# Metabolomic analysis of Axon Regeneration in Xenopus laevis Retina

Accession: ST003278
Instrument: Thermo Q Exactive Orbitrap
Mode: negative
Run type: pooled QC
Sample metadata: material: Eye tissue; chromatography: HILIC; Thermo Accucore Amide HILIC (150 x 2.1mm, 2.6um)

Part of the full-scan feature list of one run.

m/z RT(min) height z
135.970 0.17 1.8e4 -
173.084 0.17 1.8e4 -
224.803 0.17 1.5e4 -
345.184 0.17 1.4e4 -
198.808 0.17 1.3e4 -
196.811 0.17 1.2e4 -
328.128 0.17 1.1e4 -
383.157 0.17 9.1e3 -
232.109 0.17 6.5e3 -
200.805 0.17 6.5e3 -
260.141 0.17 6.1e3 -
314.112 0.17 5.9e3 -
246.125 0.17 5.5e3 -
203.799 0.17 5.3e3 -
220.814 0.17 4.8e3 -
165.902 0.17 4.7e3 -
287.078 0.17 4.2e3 -
117.018 0.17 3.7e3 -
287.152 0.17 2.9e3 -
156.873 0.17 2.6e3 -
423.207 0.17 2.1e3 -
239.760 0.17 2.1e3 -
195.805 0.17 2.0e3 -
102.956 0.17 1.9e3 -
512.295 0.17 1.0e3 -
297.153 0.17 9.8e2 -
332.123 0.17 9.6e2 -
141.020 0.17 8.5e2 -
218.817 0.19 4.2e3 -
241.758 0.19 2.0e3 -
82.953 0.23 7.8e3 -
182.896 0.27 7.4e3 -
160.994 0.27 1.3e3 -
384.936 0.30 3.0e3 -
268.061 0.30 1.5e3 -
249.942 0.30 1.2e3 -
157.862 0.30 1.2e3 -
352.073 0.33 6.3e3 -
134.861 0.38 5.6e3 -
170.943 0.38 2.2e3 -
110.933 0.38 1.9e3 -
250.884 0.38 1.6e3 -
224.827 0.38 1.4e3 -
132.873 0.38 1.3e3 -
183.920 0.38 1.1e3 -
158.846 0.41 2.2e4 -
207.836 0.41 2.2e4 -
191.000 0.41 2.1e4 -
68.994 0.41 2.1e4 -
205.839 0.41 1.9e4 -
138.005 0.41 1.7e4 -
135.970 0.41 1.4e4 -
166.832 0.41 9.9e3 -
256.050 0.41 8.4e3 -
191.855 0.41 8.3e3 -
82.953 0.41 8.1e3 -
112.986 0.41 6.7e3 -
209.833 0.41 6.6e3 -
255.822 0.41 6.5e3 -
259.001 0.41 6.4e3 -
102.956 0.41 6.4e3 -
257.819 0.41 6.0e3 -
172.091 0.41 5.8e3 -
181.860 0.41 5.3e3 -
382.164 0.41 4.8e3 -
137.008 0.41 4.3e3 -
108.934 0.41 3.6e3 -
174.864 0.41 3.2e3 -
113.002 0.41 2.6e3 -
277.131 0.41 2.6e3 -
171.870 0.41 2.6e3 -
154.923 0.41 2.3e3 -
159.878 0.41 2.3e3 -
189.891 0.41 2.0e3 -
173.094 0.41 1.5e3 -
132.851 0.41 1.4e3 -
172.941 0.41 1.4e3 -
141.894 0.41 1.4e3 -
319.979 0.41 1.3e3 -
94.004 0.41 1.3e3 -
163.907 0.41 1.2e3 -
135.075 0.41 9.6e2 -
180.923 0.41 8.7e2 -
346.872 0.41 6.8e2 -
219.097 0.44 2.2e4 -
200.119 0.44 1.8e4 -
148.006 0.44 1.7e4 1
309.958 0.44 1.5e4 1
182.896 0.44 1.4e4 -
144.894 0.44 1.4e4 -
246.805 0.44 1.1e4 -
244.807 0.44 1.0e4 -
136.909 0.44 1.0e4 -
179.862 0.44 8.9e3 -
144.893 0.44 8.1e3 -
214.880 0.44 7.0e3 -
134.867 0.44 6.9e3 -
91.001 0.44 6.3e3 -
179.902 0.44 6.1e3 -
231.932 0.44 5.8e3 -
100.904 0.44 3.9e3 -
180.812 0.44 3.8e3 -
267.748 0.44 3.7e3 -
210.884 0.44 3.6e3 -
253.773 0.44 3.3e3 -
258.047 0.44 3.0e3 -
181.899 0.44 2.6e3 -
225.897 0.44 2.6e3 -
209.061 0.44 2.6e3 -
215.868 0.44 2.5e3 -
306.773 0.44 2.3e3 -
318.798 0.44 2.3e3 -
134.906 0.44 2.2e3 -
84.950 0.44 2.2e3 -
189.892 0.44 2.2e3 -
112.981 0.44 2.0e3 -
160.868 0.44 2.0e3 -
156.873 0.44 1.7e3 -
288.088 0.44 1.6e3 -
212.882 0.44 1.5e3 -
247.850 0.44 1.3e3 -
239.793 0.44 1.3e3 -
789.530 0.44 1.3e3 -
87.727 0.44 1.2e3 -
423.208 0.44 1.1e3 -
222.830 0.44 1.1e3 -
134.879 0.44 1.1e3 -
211.831 0.44 1.0e3 -
245.947 0.44 9.7e2 -
148.906 0.44 9.4e2 -
128.959 0.47 2.3e4 -
176.817 0.47 2.0e4 -
189.931 0.47 2.0e4 -
248.961 0.47 1.7e4 -
232.764 0.47 1.6e4 -
230.766 0.47 1.5e4 -
125.899 0.47 1.3e4 1
234.761 0.47 1.3e4 -
129.975 0.47 1.1e4 -
258.916 0.47 1.1e4 -
336.859 0.47 1.1e4 -
125.898 0.47 8.2e3 1
235.926 0.47 7.9e3 -
312.731 0.47 7.8e3 1
188.933 0.47 7.2e3 -
152.925 0.47 6.9e3 -
326.830 0.47 6.9e3 1
316.948 0.47 6.4e3 -
264.935 0.47 6.2e3 -
180.813 0.47 5.7e3 -
196.947 0.47 5.6e3 -
236.759 0.47 5.5e3 -
229.791 0.47 5.5e3 -
197.889 0.47 5.4e3 -
128.877 0.47 5.1e3 -
146.891 0.47 5.0e3 -
332.922 0.47 4.7e3 -
310.733 0.47 4.5e3 -
335.862 0.47 4.4e3 -
248.803 0.47 4.1e3 -
145.941 0.47 4.1e3 -
139.896 0.47 4.1e3 -
255.771 0.47 4.0e3 -
146.965 0.47 3.8e3 -
207.918 0.47 3.7e3 -
178.904 0.47 3.6e3 -
316.801 0.47 3.5e3 -
138.906 0.47 3.5e3 -
308.770 0.47 3.4e3 -
325.833 0.47 3.2e3 -
231.829 0.47 2.8e3 -
132.862 0.47 2.8e3 -
118.930 0.47 2.7e3 -
265.750 0.47 2.7e3 -
191.928 0.47 2.7e3 -
132.882 0.47 2.6e3 -
168.875 0.47 2.6e3 -
194.924 0.47 2.6e3 -
233.827 0.47 2.5e3 -
257.768 0.47 2.2e3 -
132.908 0.47 2.2e3 -
350.008 0.47 2.2e3 -
197.963 0.47 2.1e3 -
316.727 0.47 2.0e3 -
315.804 0.47 2.0e3 -
221.795 0.47 2.0e3 -
162.865 0.47 1.9e3 -
216.877 0.47 1.9e3 -
338.859 0.47 1.8e3 -
161.875 0.47 1.8e3 -
333.995 0.47 1.7e3 -
326.904 0.47 1.7e3 -
238.932 0.47 1.6e3 -
386.842 0.47 1.5e3 -
199.886 0.47 1.5e3 -
170.872 0.47 1.4e3 -
112.996 0.47 1.3e3 -
182.899 0.47 1.3e3 -
280.983 0.47 1.3e3 -
187.839 0.47 1.1e3 -
305.776 0.47 1.1e3 -
194.103 0.47 1.1e3 -
164.102 0.47 1.1e3 -
148.952 0.51 4.5e3 -
118.013 0.54 1.9e3 -
89.023 0.54 1.8e3 -
88.003 0.54 1.5e3 -
105.018 0.54 1.4e3 -
326.188 0.54 1.2e3 -
138.005 0.56 2.1e4 -
180.899 0.56 2.0e4 -
311.956 0.56 1.9e3 -
183.848 0.56 1.3e3 -
144.991 0.59 2.3e4 -
595.326 0.59 2.5e3 -
112.972 0.59 1.6e3 -
134.848 0.59 1.6e3 -
131.035 0.59 1.1e3 -
87.719 0.59 1.0e3 -
112.998 0.59 9.7e2 -
112.953 0.59 9.0e2 -
419.084 0.59 7.6e2 -
472.039 0.62 4.3e3 -
248.973 0.62 1.7e3 -
178.880 0.68 2.0e4 -
107.993 0.68 1.3e4 -
180.878 0.68 1.1e4 -
181.860 0.68 6.2e3 -
203.799 0.68 4.7e3 -
80.973 0.68 3.2e3 -
190.842 0.68 1.4e3 -
112.990 0.68 1.4e3 -
308.917 0.77 1.2e3 -
188.986 0.82 8.4e3 -
427.158 0.82 2.0e3 -
200.061 0.82 8.1e2 -
477.174 0.85 7.8e2 -
186.045 0.87 1.1e4 1
134.894 0.87 1.1e4 -
194.905 0.87 3.5e3 -
293.179 0.87 3.3e3 -
211.028 0.87 1.4e3 -
425.110 0.87 8.4e2 -
153.868 0.87 8.2e2 -
122.975 0.90 2.4e4 -
297.153 0.90 2.4e4 1
178.977 0.90 2.1e4 -
92.006 0.90 2.0e4 -
148.952 0.90 1.5e4 -
162.982 0.90 1.3e4 -
138.004 0.90 5.0e3 -
327.180 0.90 3.9e3 -
162.902 0.90 3.3e3 -
164.899 0.90 2.4e3 -
98.948 0.90 1.8e3 -
327.191 0.90 1.1e3 -
223.798 0.92 1.9e4 -
82.971 0.92 1.5e4 -
212.979 0.92 1.4e4 -
225.796 0.92 1.2e4 -
199.799 0.92 1.2e4 -
197.799 0.92 6.9e3 -
307.961 0.92 4.6e3 -
381.160 0.92 4.6e3 -
142.896 0.92 4.4e3 -
252.778 0.92 3.8e3 -
224.827 0.92 3.6e3 -
123.901 0.92 3.0e3 -
789.487 0.92 2.5e3 -
300.001 0.92 2.3e3 -
283.138 0.92 2.0e3 -
243.820 0.92 1.7e3 -
195.823 0.92 1.5e3 -
138.858 0.92 1.4e3 -
87.719 0.92 1.2e3 -
209.061 0.92 1.1e3 -
239.760 0.97 2.4e4 -
235.084 0.97 2.1e4 -
199.800 0.97 1.9e4 -
255.822 0.97 1.6e4 -
180.876 0.97 1.6e4 -
105.959 0.97 1.5e4 -
206.012 0.97 1.5e4 -
257.819 0.97 1.5e4 -
222.811 0.97 1.4e4 -
214.135 0.97 1.4e4 -
138.005 0.97 1.3e4 -
230.766 0.97 1.2e4 -
186.103 0.97 1.2e4 -
200.119 0.97 1.1e4 -
190.004 0.97 9.3e3 -
165.836 0.97 8.3e3 -
309.102 0.97 8.1e3 1
298.943 0.97 8.0e3 -
177.844 0.97 7.9e3 -
182.874 0.97 6.9e3 -
179.841 0.97 6.4e3 -
231.071 0.97 6.3e3 -
128.877 0.97 6.2e3 -
438.244 0.97 6.2e3 -
245.752 0.97 6.2e3 -
173.084 0.97 6.0e3 -
498.280 0.97 6.0e3 -
183.848 0.97 6.0e3 -
259.816 0.97 4.8e3 -
206.789 0.97 4.7e3 -
594.323 0.97 4.6e3 -
121.912 0.97 4.5e3 -
488.075 0.97 4.4e3 1
204.791 0.97 4.4e3 -
247.810 0.97 4.3e3 -
484.264 0.97 4.1e3 -
208.786 0.97 4.0e3 -
161.849 0.97 3.7e3 -
211.831 0.97 3.4e3 -
199.880 0.97 3.2e3 -
185.845 0.97 3.2e3 -
199.796 0.97 3.0e3 -
241.823 0.97 3.0e3 -
310.915 0.97 2.9e3 -
125.872 0.97 2.6e3 -
162.834 0.97 2.2e3 -
164.001 0.97 2.1e3 -
222.080 0.97 2.0e3 -
124.006 0.97 1.9e3 -
127.869 0.97 1.8e3 -
270.140 0.97 1.7e3 -
249.808 0.97 1.7e3 -
264.136 0.97 1.5e3 -
221.852 0.97 1.3e3 -
87.724 0.97 1.2e3 -
87.722 0.97 1.1e3 -
204.799 0.97 1.0e3 -
197.882 1.02 5.9e3 -
271.136 1.02 5.4e3 -
180.812 1.02 5.1e3 -
195.884 1.02 5.0e3 -
121.003 1.02 3.6e3 -
473.283 1.02 3.4e3 1
250.112 1.02 3.4e3 -
199.797 1.02 3.1e3 -
489.278 1.02 2.5e3 -
182.810 1.02 2.2e3 -
195.837 1.02 2.2e3 -
199.729 1.02 2.1e3 -
216.822 1.02 2.1e3 -
229.089 1.02 1.8e3 -
119.975 1.02 1.6e3 -
162.833 1.02 1.5e3 -
367.231 1.02 1.4e3 -
160.836 1.02 1.3e3 -
337.206 1.02 1.2e3 -
91.876 1.02 1.1e3 -
199.832 1.02 1.0e3 -
243.755 1.05 2.3e4 -
178.815 1.05 2.2e4 -
195.814 1.05 1.8e4 -
339.200 1.05 1.7e4 1
87.002 1.05 8.9e3 -
293.180 1.05 7.0e3 1
197.800 1.05 7.0e3 -
215.073 1.05 6.6e3 -
118.004 1.05 6.4e3 -
84.950 1.05 6.3e3 -
245.947 1.05 6.2e3 -
218.963 1.05 6.0e3 -
107.993 1.05 5.8e3 -
203.844 1.05 4.4e3 -
309.174 1.05 3.9e3 -
197.777 1.05 3.4e3 -
197.732 1.05 2.7e3 -
118.930 1.05 2.6e3 -
172.991 1.05 2.6e3 -
197.795 1.05 2.6e3 -
195.736 1.05 2.6e3 -
195.781 1.05 2.5e3 -
124.923 1.05 2.4e3 -
214.076 1.05 2.1e3 -
238.987 1.05 2.1e3 -
86.006 1.05 2.0e3 -
197.822 1.05 1.7e3 -
437.222 1.05 1.7e3 -
279.164 1.05 1.5e3 -
187.941 1.05 1.3e3 -
191.997 1.05 1.3e3 -
442.090 1.05 1.2e3 -
187.005 1.05 9.2e2 -
87.721 1.05 7.7e2 -
82.953 1.08 2.3e4 -
128.959 1.08 2.2e4 -
287.747 1.08 2.2e4 -
289.744 1.08 2.2e4 -
176.817 1.08 1.7e4 -
316.739 1.08 1.6e4 -
228.798 1.08 1.3e4 -
248.960 1.08 1.3e4 -
93.007 1.08 1.3e4 -
68.994 1.08 1.2e4 -
332.091 1.08 1.0e4 -
208.934 1.08 9.6e3 -
